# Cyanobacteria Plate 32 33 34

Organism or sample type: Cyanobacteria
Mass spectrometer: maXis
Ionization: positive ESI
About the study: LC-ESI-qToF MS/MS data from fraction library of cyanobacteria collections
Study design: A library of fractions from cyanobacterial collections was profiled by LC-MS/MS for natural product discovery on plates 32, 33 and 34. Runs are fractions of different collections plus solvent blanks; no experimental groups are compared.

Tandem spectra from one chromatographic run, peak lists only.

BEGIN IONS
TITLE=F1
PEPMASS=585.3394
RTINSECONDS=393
135.0794 12
145.1043 3
193.0957 5
500.2778 4
569.2842 7
570.2896 4
583.3534 4
585.3380 100
END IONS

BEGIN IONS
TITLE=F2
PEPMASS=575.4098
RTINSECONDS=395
135.0791 36
165.0956 6
173.0953 21
191.1067 8
213.1625 8
253.1428 5
305.1483 5
309.2059 67
310.2086 9
375.2498 8
396.7610 5
572.3234 18
573.2781 6
573.3304 13
575.4111 100
END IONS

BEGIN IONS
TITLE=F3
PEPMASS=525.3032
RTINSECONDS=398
111.0462 5
129.0514 10
135.0813 10
159.1203 3
169.0864 3
187.0967 4
227.0883 6
245.1426 5
267.1197 7
281.1720 5
299.2260 7
321.2015 6
327.1986 8
413.1762 3
509.4057 22
510.4077 9
523.3574 3
525.3058 100
END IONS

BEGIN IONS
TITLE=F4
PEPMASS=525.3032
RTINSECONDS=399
101.0590 4
111.0455 12
121.0680 5
129.0541 4
133.0826 6
149.0584 4
169.0844 5
177.1105 7
187.0937 4
191.1051 3
226.1607 4
227.0915 3
245.1405 6
265.1774 3
267.1195 4
281.1661 5
291.1770 4
299.2198 3
315.2878 7
327.2016 7
389.1331 3
465.3740 5
509.4060 23
510.4068 4
511.4071 3
522.3185 3
523.2126 5
523.3149 4
525.3021 100
END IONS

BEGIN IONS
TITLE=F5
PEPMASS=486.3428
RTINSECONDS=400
103.0550 4
104.0705 4
107.0496 4
109.1017 4
121.0653 21
121.0921 5
122.0688 6
133.0852 7
135.0797 8
165.0909 15
209.1138 8
227.1250 4
233.1914 5
265.1789 19
271.1544 88
272.1562 12
277.2139 6
278.2221 4
373.1810 5
383.2795 51
384.2776 10
486.3423 100
END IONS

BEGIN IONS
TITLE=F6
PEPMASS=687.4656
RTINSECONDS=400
107.0866 2
109.1016 2
236.1622 1
293.1981 1
297.1810 2
317.2236 1
332.2186 2
333.2075 1
348.2047 1
375.2503 2
378.2341 3
379.2430 2
417.3018 2
555.3358 2
685.5125 2
687.4662 100
END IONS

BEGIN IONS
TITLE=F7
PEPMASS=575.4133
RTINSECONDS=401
107.0477 5
135.0806 18
173.0946 6
191.1076 5
253.1462 6
309.2053 25
310.2108 6
573.2660 7
575.4122 100
END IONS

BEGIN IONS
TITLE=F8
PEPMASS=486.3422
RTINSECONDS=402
107.0811 8
121.0648 30
135.0802 12
136.0823 8
165.0899 15
172.0927 4
187.1080 6
209.1158 8
221.1162 4
233.1926 6
234.1917 5
265.1816 14
271.1560 67
272.1572 11
277.2078 4
373.1835 4
383.2803 43
384.2834 17
466.3840 7
486.3428 100
END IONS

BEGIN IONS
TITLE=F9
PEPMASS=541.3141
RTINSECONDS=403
135.0810 1
136.0854 1
137.0861 2
149.0539 1
187.1469 1
209.1172 1
210.1226 1
211.1406 1
240.7272 1
277.2109 1
279.1853 1
499.8706 1
525.3829 1
538.8094 1
539.2813 2
539.8073 1
541.3141 100
END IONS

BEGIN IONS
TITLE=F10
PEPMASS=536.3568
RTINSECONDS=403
107.0494 8
135.0806 70
136.0840 8
147.0808 9
149.0951 10
161.0950 5
173.0968 11
175.1099 6
191.1069 7
203.1053 7
209.1171 100
210.1221 10
221.1161 23
222.1216 7
223.1318 14
263.1647 12
265.1796 36
266.1834 9
277.1808 10
309.2050 6
445.2587 8
END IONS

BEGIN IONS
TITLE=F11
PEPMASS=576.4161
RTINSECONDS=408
135.0821 11
136.0825 10
147.1137 7
191.1066 15
209.1169 15
309.2053 37
310.1100 10
310.2056 15
482.2465 6
511.3080 9
543.2429 11
573.3220 7
576.4164 100
END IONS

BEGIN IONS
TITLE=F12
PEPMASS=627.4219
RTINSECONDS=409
123.0795 2
135.0809 4
173.0977 2
247.1288 3
265.1756 3
269.1232 2
293.2179 3
315.1918 2
316.1871 2
317.2081 4
333.2034 9
334.2007 6
335.2118 3
571.4128 2
582.2853 2
609.4155 6
610.4103 6
611.4097 3
624.0372 3
625.3554 4
625.4016 7
627.4230 100
END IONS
